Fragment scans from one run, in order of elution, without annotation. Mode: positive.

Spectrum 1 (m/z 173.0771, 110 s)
#mz	Int.
173.076	100.0
157.084	55.8
151.940	53.7
113.983	5.3

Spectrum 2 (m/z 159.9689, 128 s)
#mz	Int.
89.042	100.0
89.939	86.6
125.061	72.0
97.971	65.9
159.967	53.7
90.976	30.5
116.156	6.1

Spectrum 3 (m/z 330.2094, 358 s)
#mz	Int.
232.237	100.0
149.058	94.5
313.198	54.8
306.992	50.7
135.004	43.8
311.176	38.4
188.105	35.6
274.875	32.9
207.167	27.4
108.844	6.8

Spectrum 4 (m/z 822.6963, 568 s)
#mz	Int.
822.701	100.0
269.246	88.5
352.809	77.9
281.247	77.1
802.218	54.2
285.808	50.4
253.999	46.6
173.089	45.0
295.266	45.0
353.824	45.0

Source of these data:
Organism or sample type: Homo sapiens
Acquired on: maXis
Time: week 2.5
Clinical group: healthy
Treatment: no beauty products
Material: skin swab, Foot
Method: C18 positive ESI, maXis Q-TOF
Study: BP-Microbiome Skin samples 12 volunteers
